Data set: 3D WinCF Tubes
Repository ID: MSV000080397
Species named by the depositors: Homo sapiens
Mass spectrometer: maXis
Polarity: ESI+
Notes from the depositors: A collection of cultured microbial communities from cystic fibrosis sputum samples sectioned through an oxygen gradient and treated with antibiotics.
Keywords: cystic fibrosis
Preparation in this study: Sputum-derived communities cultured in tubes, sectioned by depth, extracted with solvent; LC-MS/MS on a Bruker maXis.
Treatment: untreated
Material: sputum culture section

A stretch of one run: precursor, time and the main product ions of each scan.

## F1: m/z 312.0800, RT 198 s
84.084 9
97.064 7
99.041 6
101.061 9
102.089 11
108.009 7
120.046 7
124.087 7
136.073 7
141.064 7
146.056 8
158.098 7
159.027 7
167.114 9
172.999 7
174.055 8
176.021 7
176.058 7
179.060 7
185.071 7
196.092 14
200.967 7
203.863 11
206.071 8
207.078 7
211.030 8
219.076 13
228.042 9
238.042 21
251.050 9
252.059 100
252.089 7
253.064 36
254.052 11
267.080 23
312.079 32

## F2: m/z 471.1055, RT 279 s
80.947 8
96.087 6
118.083 8
140.140 6
159.009 10
171.064 7
189.004 7
209.982 6
215.048 6
219.122 11
227.037 8
227.064 9
229.066 6
238.154 7
247.046 100
247.084 10
248.055 17
250.105 9
254.938 8
265.054 6
281.940 6
282.849 7
286.794 6
310.213 6
311.107 9
333.215 6
342.212 6
346.939 9
348.070 6
369.003 8
370.066 7
389.186 7
393.047 7
450.290 6
454.069 7
468.220 7

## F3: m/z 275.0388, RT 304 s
85.086 12
91.048 10
92.052 13
105.067 12
109.111 21
115.056 12
118.920 11
119.011 12
122.996 45
123.074 9
128.062 11
129.065 12
132.958 16
136.937 10
137.046 10
140.916 11
145.046 13
145.078 11
147.065 15
152.100 11
154.006 14
158.975 100
160.971 37
162.022 16
174.093 13
175.062 10
176.061 9
178.079 11
191.005 11
203.082 23
204.118 12
205.102 13
212.030 12
256.146 9
264.827 9
273.164 12

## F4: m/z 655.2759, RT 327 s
90.977 10
120.080 7
166.978 10
168.040 10
195.034 6
202.115 7
242.134 8
256.257 7
260.783 8
295.091 10
300.794 9
325.879 7
352.061 6
365.970 8
375.890 6
396.931 6
399.204 9
404.952 9
451.176 7
460.757 7
493.126 7
500.308 8
527.858 7
529.138 9
532.770 9
534.322 8
537.276 9
543.121 9
560.167 6
561.057 8
564.008 8
611.321 7
611.926 6
613.791 10
637.272 7
655.275 100

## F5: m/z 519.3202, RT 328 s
112.109 5
117.041 5
124.084 6
132.985 5
136.923 6
155.098 6
185.011 4
188.065 11
202.110 6
206.063 6
208.011 6
214.171 5
240.128 4
251.030 8
260.163 100
260.205 5
261.165 23
264.265 5
267.237 5
283.860 5
307.084 4
313.042 7
314.874 6
315.982 5
318.869 6
322.807 6
331.990 8
343.114 5
376.951 6
409.160 10
411.160 5
439.035 5
454.171 6
461.103 5
468.281 5
482.008 7

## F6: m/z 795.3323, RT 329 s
120.986 9
126.058 10
154.885 11
183.152 8
187.055 12
205.074 11
217.114 11
227.175 9
259.908 10
281.113 7
285.016 9
294.276 10
307.053 9
337.234 8
402.874 9
404.848 9
408.263 9
408.311 8
409.162 100
410.162 22
411.177 7
442.830 8
468.668 7
508.039 9
537.221 8
538.711 7
546.820 7
546.852 8
582.854 8
624.868 9
643.037 8
654.236 8
662.095 7
700.082 8
708.804 7
760.763 7

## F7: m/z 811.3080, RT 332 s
96.921 7
123.112 10
140.903 8
141.073 10
164.934 12
184.068 9
221.003 8
254.884 9
267.120 10
325.118 8
351.420 8
397.946 9
409.199 11
410.161 12
417.220 7
421.213 7
425.133 100
425.218 7
426.141 26
426.813 8
427.128 7
427.181 11
428.140 7
483.151 7
494.230 8
579.039 8
581.092 7
605.095 7
617.095 8
634.991 7
649.019 6
658.008 9
668.874 7
696.793 6
746.416 6
753.865 8

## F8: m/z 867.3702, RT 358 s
152.900 3
177.136 3
204.823 2
272.189 3
388.168 2
428.729 3
437.195 10
438.191 6
439.208 3
450.286 3
451.354 3
452.025 3
452.761 2
453.109 2
453.167 100
453.383 2
454.171 34
455.169 10
456.903 3
457.775 3
468.014 3
532.192 3
541.949 4
588.781 3
602.628 3
604.532 3
605.540 2
606.088 2
623.090 3
643.021 3
646.939 2
679.641 3
689.764 3
795.059 3
811.075 3
823.013 2

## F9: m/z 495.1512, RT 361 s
83.065 17
84.078 13
119.080 13
176.095 14
181.138 9
184.074 15
184.130 14
239.076 6
247.944 10
248.088 11
263.116 9
267.175 7
286.828 9
299.166 8
299.297 7
303.116 11
305.019 9
319.224 10
327.036 13
331.136 10
333.183 9
359.252 11
371.138 8
381.088 8
395.163 8
409.147 9
433.207 6
437.194 100
438.195 35
439.212 9
459.227 11
471.180 13
475.297 8
490.407 11

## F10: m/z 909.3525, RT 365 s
147.117 14
162.076 12
282.221 17
283.016 11
292.957 10
304.942 10
415.200 9
437.194 100
438.195 31
438.240 13
491.130 9
492.143 15
493.343 9
495.154 11
496.229 9
497.124 9
497.328 10
499.158 9
512.187 8
553.833 12
585.318 13
607.043 9
629.029 12
630.570 9
639.397 9
657.804 10
687.030 11
717.424 9
721.957 9
732.437 9
740.383 9
770.278 10
806.596 9
811.023 9
843.440 11
846.988 10

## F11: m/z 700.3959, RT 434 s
125.002 2
130.056 2
137.130 2
169.048 2
171.056 2
173.145 3
180.143 2
180.998 2
183.182 2
184.072 100
185.074 5
199.841 2
211.134 5
235.919 2
301.139 2
315.106 12
316.110 2
321.240 2
328.143 3
333.117 2
362.162 3
383.310 2
407.279 12
408.279 4
411.377 2
418.264 2
419.198 2
503.245 6
512.240 2
526.292 2
553.327 4
554.337 7
563.500 3
603.521 2
698.273 2
700.396 12

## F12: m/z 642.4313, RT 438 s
89.059 6
133.085 15
135.075 5
157.908 6
171.136 6
174.227 6
175.149 7
185.081 7
192.874 5
242.284 6
243.115 5
263.041 8
264.271 6
267.187 6
299.100 7
301.139 49
302.142 20
319.224 7
320.183 7
324.308 7
325.311 6
349.257 6
361.753 6
363.296 10
364.280 100
365.126 6
365.283 23
366.292 6
371.313 7
375.153 7
459.268 8
463.148 6
476.280 6
492.242 6
495.224 6
604.572 7

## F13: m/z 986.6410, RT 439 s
49.053 3
92.906 3
198.066 3
216.070 5
269.173 3
301.049 4
310.353 3
311.127 3
341.304 25
342.307 13
343.312 4
364.279 5
366.133 3
380.389 4
392.310 3
421.264 6
461.260 4
462.273 3
464.313 17
465.320 5
480.313 3
482.322 100
483.328 32
483.391 3
484.322 4
485.328 5
487.368 4
504.302 24
504.446 4
505.310 9
507.303 3
520.153 3
549.303 5
575.490 6
651.308 3
881.542 3

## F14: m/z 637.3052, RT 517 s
104.109 13
115.084 10
134.106 10
147.115 17
149.128 12
158.103 10
175.132 12
177.115 11
227.044 21
242.279 13
264.268 28
283.056 10
295.881 13
313.316 11
334.217 11
337.025 61
339.291 16
368.984 10
392.425 11
393.087 33
394.090 17
424.340 10
469.113 19
496.398 11
497.390 10
525.182 40
526.178 27
578.303 12
581.243 100
581.357 10
582.119 12
582.245 26
583.242 13
603.527 29
604.562 11
637.305 25

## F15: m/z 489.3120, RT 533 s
102.076 10
107.046 12
113.003 9
138.100 12
149.031 13
149.057 8
149.077 9
168.071 11
175.112 9
187.101 14
195.000 12
201.054 12
211.089 12
229.163 8
253.268 13
286.336 6
286.966 8
310.175 7
313.168 12
339.291 9
353.274 6
365.776 6
367.283 6
373.335 7
386.176 11
388.312 5
389.414 10
436.099 5
451.053 15
470.317 7
487.337 7
489.311 100

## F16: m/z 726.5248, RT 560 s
69.083 11
117.089 20
131.071 12
133.084 13
146.982 12
157.102 11
164.004 17
175.133 48
176.142 12
177.119 12
184.072 100
184.108 16
186.077 11
186.123 25
206.134 13
233.172 12
237.933 15
240.198 12
260.160 11
291.190 12
337.279 15
339.281 13
361.276 37
544.497 12
583.501 19
584.466 11
584.512 15
585.522 31
587.530 21
587.570 12
588.541 26
589.513 24
652.507 12
682.447 11
685.441 21
724.298 11

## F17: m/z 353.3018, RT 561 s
77.003 8
95.032 12
95.082 9
99.062 7
101.056 12
104.107 11
135.077 8
151.010 14
184.075 24
185.072 12
203.139 9
219.092 8
223.041 10
230.133 15
236.090 11
239.948 8
243.087 11
259.231 6
264.269 23
268.254 10
275.023 6
281.289 13
295.169 12
295.292 12
296.156 9
298.299 9
310.199 6
313.284 7
324.333 17
331.294 6
333.320 9
336.208 9
336.328 8
351.169 7
351.244 11
353.303 100

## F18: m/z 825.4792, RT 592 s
117.088 12
127.045 14
165.116 15
177.112 16
184.074 99
206.051 12
224.076 14
240.239 12
267.991 12
278.221 14
303.986 20
305.982 100
306.980 32
352.311 12
382.303 14
421.760 16
537.525 13
542.176 15
556.175 13
569.237 15
578.520 13
619.534 13
626.529 17
630.623 14
640.614 13
643.500 14
648.471 12
649.647 16
687.581 12
688.610 14
756.544 24
757.578 12
770.499 14
809.572 13
822.517 14
825.482 37

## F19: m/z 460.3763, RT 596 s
101.055 12
144.078 6
154.104 9
167.081 6
189.105 8
191.145 8
243.066 8
249.075 6
251.128 9
260.174 12
286.263 11
305.237 8
336.161 8
358.133 5
376.322 6
376.797 6
378.899 5
418.334 74
418.923 5
419.344 12
419.383 11
420.332 6
420.377 7
424.299 12
443.194 14
445.377 7
458.222 10
458.328 12
458.434 12
460.375 100

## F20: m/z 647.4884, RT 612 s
95.082 7
98.981 11
115.073 8
120.999 10
135.107 7
239.232 8
241.834 7
253.202 10
262.252 8
264.267 38
282.276 13
283.230 7
283.283 11
308.340 8
335.220 21
349.228 10
353.285 8
364.250 8
389.229 9
391.246 8
391.335 8
462.439 10
509.146 9
546.680 9
548.471 8
559.631 11
565.482 8
587.494 8
627.431 8
631.469 9
632.626 8
643.510 9
644.604 12
645.470 10
645.586 9
647.486 100

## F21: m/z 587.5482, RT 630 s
117.095 2
120.078 2
140.074 2
147.116 2
149.084 2
166.085 2
204.175 2
239.235 2
270.182 2
271.235 2
283.269 2
283.303 2
331.316 2
391.799 2
394.281 2
405.980 2
420.152 2
427.350 2
447.442 2
462.738 2
476.116 2
496.464 2
514.858 2
520.915 2
522.573 2
546.521 2
558.394 2
571.154 2
573.279 2
574.980 2
580.163 3
582.373 2
584.449 3
585.389 2
585.470 100
587.547 91

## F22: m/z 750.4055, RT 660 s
115.109 8
120.959 8
132.095 7
164.012 14
165.008 7
175.128 7
184.074 13
189.165 7
191.199 7
195.005 8
219.206 9
250.252 8
261.161 7
265.157 7
338.277 7
361.275 11
453.310 8
468.313 11
475.330 8
577.511 7
578.540 11
589.496 8
605.554 8
606.493 8
615.529 7
633.612 7
685.543 7
707.489 9
709.378 100
710.380 50
711.379 40
712.383 37
713.397 11
717.571 8
748.504 9
748.713 7

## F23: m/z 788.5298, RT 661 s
81.071 9
87.041 15
111.088 11
120.961 9
124.084 18
140.109 8
158.123 11
164.006 9
177.125 8
184.070 100
185.081 9
186.074 21
203.119 10
265.179 9
319.212 10
327.286 10
355.290 8
423.397 9
476.293 9
524.354 8
576.462 8
602.499 10
604.523 9
616.466 9
649.526 23
650.501 8
684.603 9
711.545 9
730.457 9
741.437 8
749.491 10
784.601 9
785.589 11
785.651 10
786.615 10
786.779 10

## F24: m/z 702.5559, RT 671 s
80.946 7
85.095 3
95.082 3
99.040 3
100.115 3
105.068 3
119.086 5
134.065 3
146.092 4
148.074 4
157.120 6
162.997 3
183.987 4
184.073 100
184.111 3
185.074 13
314.267 4
319.216 3
321.194 3
339.290 3
370.249 4
417.159 4
419.265 4
522.504 4
559.512 3
563.503 4
566.664 3
596.975 4
633.521 4
641.487 3
641.521 4
643.514 3
662.564 3
696.257 3
699.626 4
702.555 61

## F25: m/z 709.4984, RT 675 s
125.133 12
137.102 21
142.899 12
149.130 15
164.006 13
169.158 12
184.070 17
186.077 13
221.189 15
304.161 13
308.332 13
316.285 16
363.176 22
382.329 15
403.084 12
415.232 12
423.287 12
430.322 14
436.966 12
437.178 13
439.333 14
455.399 13
481.238 13
521.459 13
527.454 12
549.493 23
571.460 13
575.494 14
641.511 100
641.582 14
642.490 27
642.524 40
645.536 19
663.576 13
669.432 14
707.510 19

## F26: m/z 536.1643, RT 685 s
136.079 10
137.132 10
147.062 24
149.044 36
150.047 18
167.052 15
168.076 10
223.064 19
224.060 10
239.094 29
253.138 10
262.252 28
263.256 11
264.266 26
281.053 59
281.294 22
282.051 22
282.277 49
282.312 10
283.028 12
283.279 24
299.062 100
299.307 17
300.062 32
301.060 24
321.301 12
326.969 11
327.962 11
334.813 9
341.013 12
344.976 34
359.026 10
415.037 12
416.039 17
417.030 12
430.406 12

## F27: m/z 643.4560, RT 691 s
97.060 10
112.037 10
117.056 9
119.082 14
129.067 10
133.081 11
140.065 9
166.100 10
179.104 12
256.098 13
262.252 10
262.288 11
264.317 11
265.174 11
270.101 10
273.187 11
282.314 12
283.253 10
288.196 11
353.222 11
359.168 12
362.293 13
371.099 11
387.212 21
389.230 14
476.181 11
511.436 11
536.963 10
587.542 11
591.369 9
624.450 9
633.779 9
640.459 11
640.586 18
641.515 17
643.454 100

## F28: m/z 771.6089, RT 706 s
86.948 13
94.067 10
104.105 12
106.071 11
121.095 12
123.116 11
125.138 12
132.102 13
184.072 100
185.072 21
187.071 11
195.003 74
289.703 10
310.318 10
341.306 25
355.271 12
456.333 11
480.188 11
489.349 10
495.405 13
496.354 11
521.387 10
555.504 11
584.528 10
626.520 21
627.418 15
627.540 31
627.618 15
628.541 49
629.661 10
631.543 15
642.350 10
769.526 10
769.595 14
769.634 11
771.613 32

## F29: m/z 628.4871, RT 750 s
83.084 5
95.096 5
115.075 4
116.088 5
125.096 5
135.001 5
135.114 5
137.057 6
148.030 6
149.991 4
179.179 6
201.160 4
209.115 4
213.139 4
235.913 4
243.211 4
246.227 5
249.978 4
269.140 5
298.288 4
304.188 5
313.267 12
316.387 4
319.254 4
337.274 15
356.077 5
360.038 6
363.134 5
366.338 5
560.502 100
560.611 4
561.429 4
561.501 35
579.037 4
593.540 4
612.548 4

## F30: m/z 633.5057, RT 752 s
83.084 20
87.041 12
97.099 11
105.068 14
118.084 12
123.116 10
131.080 14
139.110 10
156.136 10
175.062 10
211.204 9
226.967 10
236.249 11
242.885 9
264.268 9
266.281 12
275.237 11
277.219 10
281.135 11
283.273 12
308.234 11
337.268 15
377.264 13
418.246 10
435.205 9
496.440 10
561.504 9
562.503 30
577.517 11
591.488 12
600.495 11
617.533 9
630.551 16
631.403 13
631.603 9
633.501 100

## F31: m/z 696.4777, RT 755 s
89.061 11
90.972 9
111.117 8
117.090 12
122.108 11
157.124 7
158.048 10
197.123 10
203.131 9
241.188 7
247.202 9
251.266 11
254.985 10
273.101 8
296.010 12
312.294 11
319.159 9
367.363 7
369.349 12
389.351 8
558.116 8
560.501 100
560.593 8
561.507 26
562.524 8
565.561 10
572.232 7
576.511 9
581.500 10
599.484 7
629.661 8
639.519 9
657.049 7
658.982 9
663.434 9
693.612 7

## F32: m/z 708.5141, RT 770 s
115.073 6
120.962 7
125.014 6
164.014 6
177.107 6
184.074 15
187.077 6
212.835 6
357.170 7
381.289 6
402.000 6
439.197 8
451.442 6
495.267 53
495.365 8
495.441 7
496.267 16
539.924 5
551.235 6
551.326 100
552.332 29
552.402 7
553.340 14
607.194 6
607.390 67
608.394 39
620.844 6
639.495 9
663.112 6
663.455 70
664.391 6
664.460 38
665.460 11
668.035 7
669.442 6
705.464 7

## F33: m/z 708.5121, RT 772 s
109.098 6
120.970 6
143.009 4
155.177 5
184.072 17
189.157 5
307.112 4
313.277 4
369.045 4
398.762 6
431.119 4
439.196 9
440.197 5
495.265 44
496.270 18
497.280 5
528.542 5
542.666 5
551.251 4
551.329 100
552.329 30
553.336 11
554.345 5
607.392 82
607.495 8
608.395 34
609.395 5
610.411 5
613.499 4
643.537 4
663.453 88
663.550 4
664.457 31
665.461 18
706.708 5
708.513 12

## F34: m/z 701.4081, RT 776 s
50.000 6
124.998 5
133.083 8
157.118 6
158.961 6
170.113 6
183.165 5
183.814 5
183.852 5
184.072 100
185.072 10
223.950 8
256.816 6
279.179 6
296.999 5
331.188 7
335.231 7
337.276 6
339.290 6
353.015 5
362.811 6
364.267 7
443.472 8
501.490 6
546.831 6
551.332 6
566.009 5
575.455 6
603.538 6
604.418 5
625.591 5
626.501 5
659.434 6
698.616 6
699.606 7
701.405 18

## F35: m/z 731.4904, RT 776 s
84.086 4
97.101 4
101.056 4
134.016 3
164.011 4
184.073 14
205.104 4
233.221 4
282.273 4
464.903 4
511.168 4
530.512 4
539.562 4
542.340 4
545.159 3
577.675 4
586.499 3
591.525 8
592.568 4
607.381 3
608.377 5
617.505 4
643.190 3
661.437 3
662.608 4
663.461 7
670.491 4
670.613 5
685.435 5
686.436 100
687.442 72
687.519 9
688.438 16
688.571 8
689.462 4
729.642 3

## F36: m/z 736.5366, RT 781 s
97.060 11
120.964 33
146.000 11
155.140 11
164.007 69
184.071 100
185.086 10
256.231 10
313.285 11
325.846 10
358.253 10
408.310 9
439.218 12
459.268 9
480.389 9
494.835 9
497.328 10
506.341 9
575.457 10
575.502 13
576.505 24
577.521 12
591.525 9
592.543 18
597.481 28
599.501 15
617.511 25
618.517 15
619.520 12
670.620 14
695.454 26
696.482 10
697.477 41
703.646 9
734.478 10
734.592 12

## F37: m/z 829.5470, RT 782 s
96.919 8
109.077 9
118.095 11
122.101 9
124.086 13
149.087 16
160.086 11
164.097 17
164.118 15
165.113 31
165.144 8
166.056 8
166.097 100
167.099 17
168.113 28
169.097 8
172.071 8
184.072 27
184.098 8
278.286 9
282.283 11
352.892 9
624.503 8
630.618 12
632.627 9
645.485 14
646.487 12
647.599 9
687.624 12
760.481 12
760.651 10
761.144 10
762.496 13
769.477 19
827.612 13
829.551 9

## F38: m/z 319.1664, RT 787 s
84.046 14
105.076 17
107.060 24
122.092 10
147.892 13
160.111 14
173.099 12
175.120 13
184.886 14
190.131 16
194.063 11
199.099 11
212.103 26
213.113 51
215.088 11
216.121 12
224.105 11
230.078 10
236.105 11
237.111 30
238.120 12
239.126 17
242.056 13
258.189 15
260.110 15
261.105 13
261.133 10
262.123 15
263.115 10
264.112 11
278.144 19
301.031 10
302.146 11
302.191 13
303.142 10
319.166 100

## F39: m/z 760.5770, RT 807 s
124.013 12
124.999 22
154.887 11
155.013 15
184.071 100
185.082 20
186.096 15
208.928 8
211.109 11
236.906 10
250.944 9
251.149 10
257.911 8
274.272 9
332.924 11
359.913 8
448.758 10
464.852 9
468.782 8
480.793 9
480.841 9
486.972 16
509.822 8
522.776 8
534.720 14
559.746 11
601.529 9
605.049 9
617.533 8
625.109 9
668.835 9
685.711 8
699.496 8
715.703 8
742.535 8
758.565 12
